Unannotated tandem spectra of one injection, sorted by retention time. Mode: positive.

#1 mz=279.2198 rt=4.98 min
**vs [>50%]** 81.0423, 95.0595
**s [15-50%]** 67.0250, 79.0264, 93.0434, 107.0610, 109.0763, 121.0776, 131.0630, 135.0945, 149.1117
**m [4-15%]** 82.0454, 91.0279, 96.0628, 105.0454, 117.0459, 119.0619, 123.0934, 133.0788, 136.9092, 137.1105, 145.0804, 147.0943, 149.0757, 154.9212, 159.0968, 173.1122, 192.9398

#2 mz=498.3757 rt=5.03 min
**vs [>50%]** 236.1349
**s [15-50%]** 498.3760
**m [4-15%]** 237.1380, 480.3649
**w [<4%]** 144.0807, 162.0929, 481.3682

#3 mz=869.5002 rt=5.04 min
**vs [>50%]** 337.2648
**s [15-50%]** 154.9899, 263.2240, 338.2681
**m [4-15%]** 173.0024, 245.2123, 264.2277, 417.2340
**w [<4%]** 98.9583, 339.2707, 418.2390

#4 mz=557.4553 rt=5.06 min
**vs [>50%]** 557.4542
**s [15-50%]** 319.2155
**m [4-15%]** 91.0277, 95.0607, 105.0452, 109.0770, 119.0636, 123.0933, 131.0621, 133.0791, 135.0954, 147.0973, 149.1109, 161.1123, 163.1300, 173.1146, 175.1308, 189.1467, 199.1297, 201.1460, 279.2214, 317.2392, 320.2195, 331.2570, 401.3410, 415.3512, 445.3313, 539.4438

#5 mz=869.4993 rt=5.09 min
**vs [>50%]** 337.2643
**s [15-50%]** 154.9894, 263.2238, 338.2685, 417.2331
**m [4-15%]** 173.0022, 245.2127, 264.2266, 520.3592
**w [<4%]** 98.9587, 123.0956, 246.2157, 339.2728, 418.2361, 433.2859, 544.3331

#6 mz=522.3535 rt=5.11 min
**vs [>50%]** 184.0551
**s [15-50%]** 104.0819, 433.2869, 522.3528
**m [4-15%]** 124.9767, 185.0584, 434.2905, 504.3409, 520.3580
**w [<4%]** 86.0690, 258.0965, 339.2803, 417.2910

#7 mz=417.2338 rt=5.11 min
**vs [>50%]** 154.9899
**s [15-50%]** 81.0416, 95.0594, 98.9584, 109.0761, 263.2245
**m [4-15%]** 91.0273, 93.0437, 97.0740, 107.0607, 121.0773, 123.0940, 133.0787, 135.0942, 147.0955, 149.1113, 161.1123, 163.1286, 175.1285, 245.2117
**w [<4%]** 83.0570, 105.0463, 123.0581, 137.1103, 151.1258, 203.1619, 246.2156, 264.2243

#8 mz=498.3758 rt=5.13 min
**vs [>50%]** 236.1346
**s [15-50%]** 498.3755
**m [4-15%]** 144.0807, 237.1380, 480.3647
**w [<4%]** 481.3681

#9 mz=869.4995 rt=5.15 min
**vs [>50%]** 263.2239, 337.2647
**s [15-50%]** 154.9894, 245.2126, 338.2692, 417.2325
**m [4-15%]** 98.9587, 147.0221, 173.0027, 264.2283, 867.5480
**w [<4%]** 95.0590, 109.0771, 121.0777, 123.0939, 151.1260, 165.1427, 175.1292, 184.0557, 193.1395, 246.2200, 339.2731, 418.2364, 599.4995, 697.4804, 867.4808

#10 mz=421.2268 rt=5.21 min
**vs [>50%]** 146.9605, 321.1333, 421.2262
**s [15-50%]** 221.0389
**m [4-15%]** 141.0665, 203.0275, 319.1833, 322.1367, 337.1957
**w [<4%]** 120.9421, 164.9745, 222.0409, 323.1377, 355.2056

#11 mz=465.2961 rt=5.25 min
**vs [>50%]** 279.1979, 465.2933
**s [15-50%]** 145.0807, 147.0616, 185.1140, 259.1554, 277.1793, 280.2029, 325.2087, 421.3027, 449.3048
**m [4-15%]** 109.0780, 131.0624, 135.0958, 147.0955, 149.0770, 149.1115, 169.0831, 173.1132, 183.0952, 187.1280, 197.1109, 285.1707, 327.2207, 337.2038, 339.2213, 422.3091, 462.2990

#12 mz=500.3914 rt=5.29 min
**vs [>50%]** 236.1344
**s [15-50%]** 500.3911
**m [4-15%]** 237.1377, 482.3802, 483.3828
**w [<4%]** 144.0805, 162.0932, 498.3752

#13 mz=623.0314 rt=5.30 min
**vs [>50%]** 540.0035, 623.0319
**s [15-50%]** 393.9635, 475.9890, 477.9838, 558.0145
**m [4-15%]** 289.9315, 331.9440, 333.9375, 351.9521, 353.9485, 413.9719, 415.9639, 455.9819, 541.0096
**w [<4%]** 373.9562, 478.9820

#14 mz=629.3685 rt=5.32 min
**vs [>50%]** 279.1986, 327.2222
**s [15-50%]** 186.1221, 280.2016, 281.2145, 328.2258, 339.2224, 421.3047, 423.3196, 467.3105
**m [4-15%]** 95.0593, 109.0765, 121.0779, 123.0938, 159.0966, 185.1143, 187.1276, 198.1229, 282.2201, 313.2056, 325.2064, 340.2265, 371.2128, 375.2968, 377.3127, 422.3066, 424.3226, 468.3150

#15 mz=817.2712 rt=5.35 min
**vs [>50%]** 309.0648
**s [15-50%]** 310.0678, 351.2434
**m [4-15%]** 91.0273, 291.0533, 399.1155, 703.2000, 704.1978, 815.5190
**w [<4%]** 184.0590, 215.0175, 292.0573, 311.0672, 319.2138, 321.0629, 352.2399, 400.1212, 427.1154, 489.2932, 491.2866, 525.3271, 545.1611

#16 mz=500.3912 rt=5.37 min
**vs [>50%]** 236.1346, 500.3911
**s [15-50%]** 482.3802
**m [4-15%]** 144.0803, 237.1376, 483.3825
**w [<4%]** 339.2808, 498.3742

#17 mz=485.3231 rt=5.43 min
**vs [>50%]** 186.1222, 327.2220
**s [15-50%]** 185.1146, 279.1974, 281.2143, 297.2096, 328.2248, 339.2224
**m [4-15%]** 121.0782, 135.0952, 147.0946, 159.0968, 161.1119, 173.1131, 183.0996, 187.1279, 197.1149, 198.1226, 280.2044, 282.2217, 333.1969, 340.2266, 371.2131, 421.3040, 423.3208, 439.3155, 467.3094, 483.3059

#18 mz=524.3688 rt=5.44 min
**vs [>50%]** 184.0553
**m [4-15%]** 86.0687, 104.0824, 124.9767, 185.0582, 524.3671
**w [<4%]** 109.0756, 163.1270, 186.0581, 236.1342, 258.0975, 327.2227, 335.1855, 337.2655, 341.2953, 435.3012, 485.3138, 506.3605, 507.3637, 521.3093, 521.3685, 522.3516

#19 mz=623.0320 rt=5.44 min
**vs [>50%]** 540.0032, 623.0327
**s [15-50%]** 477.9850, 558.0159
**m [4-15%]** 261.1133, 291.9262, 331.9442, 351.9546, 393.9627, 413.9729, 415.9660, 455.9845, 457.9825, 475.9919, 523.3546, 541.0076
**w [<4%]** 333.9421

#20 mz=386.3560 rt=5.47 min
**vs [>50%]** 282.2665, 300.2796
**s [15-50%]** 130.1000, 264.2582, 270.2660, 386.3540
**m [4-15%]** 79.0274, 81.0423, 97.0387, 135.0950, 159.0974, 252.2595, 254.2711, 265.2404, 271.2702, 283.2697, 301.2804
**w [<4%]** 85.0744, 93.0439, 95.0624, 97.0783, 225.0272, 322.3322, 368.3464

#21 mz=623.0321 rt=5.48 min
**vs [>50%]** 540.0043, 623.0327
**s [15-50%]** 475.9901, 477.9844, 558.0165
**m [4-15%]** 331.9421, 393.9663, 413.9727, 415.9665, 455.9842, 541.0090, 559.0199
**w [<4%]** 329.9479, 351.9532, 353.9454, 457.9781, 478.9848

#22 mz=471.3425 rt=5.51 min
**vs [>50%]** 235.1542
**s [15-50%]** 189.1469, 236.1575, 468.3138, 471.3399
**m [4-15%]** 95.0587, 105.0448, 107.0606, 119.0613, 133.0785, 135.0939, 147.0957, 159.0971, 161.1124, 229.1808, 311.2269, 453.3321, 469.3140
**w [<4%]** 93.0436, 121.0772, 145.0796, 149.1129, 173.1142, 175.0938, 175.1287, 185.1156, 215.1642, 312.2310

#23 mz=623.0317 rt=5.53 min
**vs [>50%]** 540.0040, 623.0309
**s [15-50%]** 393.9621, 455.9833, 477.9855, 558.0175
**m [4-15%]** 289.9305, 331.9436, 351.9509, 413.9728, 415.9667, 457.9810, 475.9900, 541.0062
**w [<4%]** 353.9440

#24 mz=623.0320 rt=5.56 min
**vs [>50%]** 540.0041, 623.0319
**s [15-50%]** 393.9647, 477.9871, 558.0148
**m [4-15%]** 289.9306, 331.9452, 351.9527, 353.9483, 413.9709, 415.9644, 455.9829, 475.9907, 541.0050
**w [<4%]** 291.9290, 395.9601, 457.9771, 478.9792

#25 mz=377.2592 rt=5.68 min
**vs [>50%]** 157.0809, 159.0955
**s [15-50%]** 149.1107, 158.0844, 251.1662, 252.1738, 253.1826, 377.2613
**m [4-15%]** 69.0420, 83.0574, 93.0438, 95.0571, 107.0616, 109.0781, 119.0616, 130.9783, 131.0639, 135.0952, 143.0644, 148.9990, 155.0669, 160.0998, 171.0961, 197.1147, 199.1346, 205.1785, 223.1308, 226.1532

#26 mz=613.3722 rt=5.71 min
**vs [>50%]** 613.3707
**m [4-15%]** 180.1206, 203.0361, 253.1852, 299.1920, 315.1834, 393.3077, 433.3018, 452.3152, 595.3522, 611.3893
**w [<4%]** 147.0961, 155.0693, 157.0804, 163.0909, 184.0559, 199.1324, 211.1284, 251.1629, 297.1714, 301.2096, 303.1563, 317.2040, 318.1998, 451.3175, 569.3839, 596.3728, 610.4017

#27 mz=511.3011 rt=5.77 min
**vs [>50%]** 371.2107, 511.3018
**s [15-50%]** 325.2074, 509.3175
**m [4-15%]** 101.0357, 119.0602, 135.0936, 163.0952, 181.1027, 184.0534, 229.0687, 251.1728, 257.2541, 283.2494, 326.2095, 345.1647, 353.2001, 354.2002, 355.2071, 357.1826, 372.2165, 373.1951, 375.2134, 455.3123, 477.3350, 490.3614

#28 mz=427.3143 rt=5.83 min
**vs [>50%]** 173.0775, 267.1617
**s [15-50%]** 133.0794, 135.0947, 163.0188, 187.0939, 191.0894, 268.1648
**m [4-15%]** 69.0407, 95.0607, 136.0984, 145.0781, 147.0959, 159.0959, 161.0745, 174.0796, 175.0930, 177.1072, 192.0885, 195.0981, 203.1643, 209.1143, 211.0949, 227.1247, 229.0709, 243.1634, 265.1455, 283.1537

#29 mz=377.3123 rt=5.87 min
**vs [>50%]** 157.0809, 159.0963, 377.3128
**s [15-50%]** 158.0841
**m [4-15%]** 81.0429, 95.0597, 107.0599, 121.0760, 142.0558, 143.0621, 149.1111, 155.0641, 160.1001, 171.0965, 173.1135, 183.0973, 197.1154, 199.1333, 211.1347, 237.1488, 251.1665, 252.1713, 253.1807
**w [<4%]** 93.0435, 135.0964, 185.1149, 223.1302, 225.1458

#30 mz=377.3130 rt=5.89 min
**vs [>50%]** 157.0807, 159.0967, 377.3126
**m [4-15%]** 81.0433, 93.0437, 107.0607, 121.0780, 135.0933, 142.0568, 149.1115, 158.0847, 160.1000, 171.0967, 197.1141, 211.1317, 223.1330, 237.1483, 249.1505, 251.1635, 252.1727
**w [<4%]** 95.0598, 109.0775, 129.0472, 155.0665, 163.1290, 209.1160, 235.1327, 253.1819

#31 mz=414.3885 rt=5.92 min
**vs [>50%]** 310.2995, 328.3108
**s [15-50%]** 130.1005, 280.2869, 292.2874, 298.2993, 311.3056, 329.3135, 414.3882
**m [4-15%]** 95.0593, 282.3036, 293.2884, 299.3040, 312.3044, 396.3770
**w [<4%]** 60.0149, 69.0408, 74.0321, 93.0415, 97.0752, 107.0596, 121.0757, 123.0920, 268.2881, 281.2913, 283.3082, 330.3170, 378.3655

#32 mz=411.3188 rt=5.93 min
**vs [>50%]** 310.3000, 328.3112
**s [15-50%]** 298.2997
**m [4-15%]** 83.0580, 95.0597, 130.1001, 280.2884, 282.3030, 292.2887, 311.3035, 329.3120, 396.3777
**w [<4%]** 69.0397, 81.0437, 107.0614, 145.0795, 157.0802, 159.0985, 173.1142, 185.1148, 199.1279, 239.1649, 256.1624, 293.2768, 348.3525, 364.2971, 378.3631, 409.3051

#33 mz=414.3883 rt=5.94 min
**vs [>50%]** 310.2998, 328.3123
**s [15-50%]** 298.3002, 311.3045, 329.3141, 414.3876
**m [4-15%]** 95.0590, 130.0996, 280.2864, 282.3072, 292.2893, 293.2804, 299.3045, 396.3769
**w [<4%]** 60.0166, 74.0308, 83.0213, 83.0585, 107.0606, 121.0781, 123.0927, 149.1098, 268.2862, 283.3059, 330.3156, 348.3540, 397.3862

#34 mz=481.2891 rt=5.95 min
**vs [>50%]** 481.2873
**s [15-50%]** 355.2170
**m [4-15%]** 356.2219
**w [<4%]** 99.0169, 109.0423, 109.0774, 123.0911, 124.9153, 135.0920, 184.0547, 311.0913, 357.2218, 373.2260, 455.3278, 461.2020, 462.2123, 463.3574, 479.2704, 479.3106

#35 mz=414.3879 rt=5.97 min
**vs [>50%]** 310.2991, 328.3106
**s [15-50%]** 298.2986, 311.3033, 414.3870
**m [4-15%]** 69.0413, 93.0428, 95.0583, 97.0750, 107.0624, 109.0750, 121.0784, 123.0946, 130.0971, 145.0777, 149.1102, 159.0984, 175.0922, 178.1139, 223.1264, 249.1546, 275.2588, 280.2911, 282.3005, 292.2917, 293.2906, 329.3100, 394.3175

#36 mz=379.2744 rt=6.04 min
**vs [>50%]** 379.2745
**m [4-15%]** 123.0938, 131.0611, 157.0809, 159.0955, 173.0021, 174.9680, 184.9917, 339.2094, 377.3103
**w [<4%]** 95.0581, 109.0778, 121.0749, 133.0778, 142.0566, 147.0955, 153.0698, 155.0656, 168.9886, 170.9779, 171.0968, 181.0335, 197.0460, 225.1490, 236.1406, 250.1593, 323.1393, 337.1997

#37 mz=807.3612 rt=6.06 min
**vs [>50%]** 247.0796, 359.1382, 471.1949, 807.3583
**s [15-50%]** 135.0199, 184.0556, 360.1428, 472.1980, 583.2488
**m [4-15%]** 146.9601, 248.0852, 379.2738, 451.3155, 584.2543, 622.4899, 695.3073, 696.3087
**w [<4%]** 136.0257, 153.0333, 249.0892, 293.1997, 361.1476, 452.3230, 621.4870, 719.5129, 745.4794, 804.5588, 805.5519

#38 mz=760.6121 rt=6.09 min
**vs [>50%]** 498.3772, 575.5024, 760.6118
**s [15-50%]** 499.3778, 576.5056
**m [4-15%]** 123.0931, 184.0549, 236.1351, 239.2213, 263.2249, 337.2614, 350.2578, 480.3622, 577.5113
**w [<4%]** 95.0592, 109.0758, 133.0794, 137.1109, 144.0799, 163.1274, 313.2592, 351.2570, 481.3650, 500.3835, 545.4135, 573.4910, 671.5181, 758.5852

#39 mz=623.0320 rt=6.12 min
**vs [>50%]** 540.0038, 623.0313
**s [15-50%]** 477.9862, 558.0131
**m [4-15%]** 331.9444, 351.9537, 393.9644, 413.9709, 415.9660, 455.9804, 475.9907, 478.9856, 541.0043
**w [<4%]** 289.9329, 290.9148, 347.1724, 395.9619

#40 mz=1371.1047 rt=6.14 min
**vs [>50%]** 439.3517
**s [15-50%]** 440.3549, 457.3627
**m [4-15%]** 191.1620, 203.1620, 205.1784, 297.2462, 421.3405, 441.3584, 458.3669
**w [<4%]** 217.1788, 233.1380, 247.1555, 247.1920, 422.3427

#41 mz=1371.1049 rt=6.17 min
**vs [>50%]** 439.3514
**s [15-50%]** 440.3548, 457.3625
**m [4-15%]** 191.1613, 203.1625, 205.1779, 247.1915, 297.2456, 421.3412, 441.3582, 458.3669
**w [<4%]** 217.1793, 233.1394, 259.1923, 411.3564, 422.3434

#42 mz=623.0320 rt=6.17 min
**vs [>50%]** 540.0037, 623.0320
**s [15-50%]** 475.9894, 477.9844, 558.0156
**m [4-15%]** 289.9296, 331.9460, 351.9513, 393.9632, 413.9720, 415.9635, 455.9818, 457.9810, 541.0063
**w [<4%]** 290.9167, 353.9517

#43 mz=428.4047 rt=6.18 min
**vs [>50%]** 310.2991, 328.3102
**s [15-50%]** 144.1183, 311.3052, 428.4039
**m [4-15%]** 121.0791, 135.0932, 142.1015, 149.1101, 280.2890, 292.2879, 298.3038, 299.2979, 329.3110, 410.3885
**w [<4%]** 69.0411, 95.0560, 97.0738, 99.0428, 145.0784, 147.0618, 149.0798, 161.0764, 268.2855, 281.2828, 284.2791, 409.3016, 426.3030

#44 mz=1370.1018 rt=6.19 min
**vs [>50%]** 439.3515
**s [15-50%]** 440.3549, 457.3619
**m [4-15%]** 191.1618, 203.1622, 205.1780, 297.2467, 421.3401, 441.3597, 458.3668
**w [<4%]** 217.1777, 233.1393, 235.1547, 247.1544, 247.1913, 411.3562, 422.3431

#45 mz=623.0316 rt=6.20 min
**vs [>50%]** 540.0040, 623.0316
**s [15-50%]** 477.9861, 558.0148
**m [4-15%]** 331.9444, 351.9530, 393.9629, 413.9684, 415.9699, 455.9829, 475.9882, 541.0100
**w [<4%]** 289.9315

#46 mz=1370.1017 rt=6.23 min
**vs [>50%]** 439.3518
**s [15-50%]** 440.3553, 457.3624
**m [4-15%]** 191.1621, 203.1629, 205.1785, 297.2470, 421.3407, 441.3594, 458.3664
**w [<4%]** 217.1790, 233.1384, 247.1915, 422.3429, 459.3686

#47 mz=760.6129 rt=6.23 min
**vs [>50%]** 498.3765, 760.6119
**s [15-50%]** 575.5020, 576.5056
**m [4-15%]** 184.0547, 236.1347, 480.3634, 491.3661, 499.3812, 500.3862, 577.5103, 671.5234, 672.5233, 758.5966
**w [<4%]** 81.0429, 239.2210, 263.2231, 277.2061, 313.2661, 337.2645, 350.2581, 481.3705, 492.3702, 501.3260, 545.4120, 613.4878, 614.4824, 616.5352

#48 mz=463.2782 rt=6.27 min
**vs [>50%]** 463.2774
**s [15-50%]** 355.2160
**m [4-15%]** 356.2185
**w [<4%]** 131.0230, 357.2253, 373.2277, 461.3447

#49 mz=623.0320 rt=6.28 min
**vs [>50%]** 540.0039, 623.0306
**s [15-50%]** 477.9844, 558.0145
**m [4-15%]** 274.9219, 289.9317, 331.9456, 351.9493, 352.9368, 393.9648, 413.9694, 415.9652, 455.9851, 457.9777, 475.9911, 541.0055
**w [<4%]** 291.9294, 329.9514, 559.0219

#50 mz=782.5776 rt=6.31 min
**vs [>50%]** 184.0551
**m [4-15%]** 185.0585, 695.5257, 696.5272, 782.5836
**w [<4%]** 697.5370

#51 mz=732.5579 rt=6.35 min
**vs [>50%]** 184.0551
**s [15-50%]** 730.5990
**m [4-15%]** 185.0578, 282.2680, 300.2780, 474.3685, 589.5175, 732.5569
**w [<4%]** 124.9765, 301.2807, 456.3502, 590.5212, 694.5793

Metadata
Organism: Tricholoma murrillianum
Mass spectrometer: impact HD
Extract: methanol
Setting: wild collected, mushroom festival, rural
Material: mushroom fruiting body tissue
Dataset: Mount Pisgah Mushrooms 2019 Samples
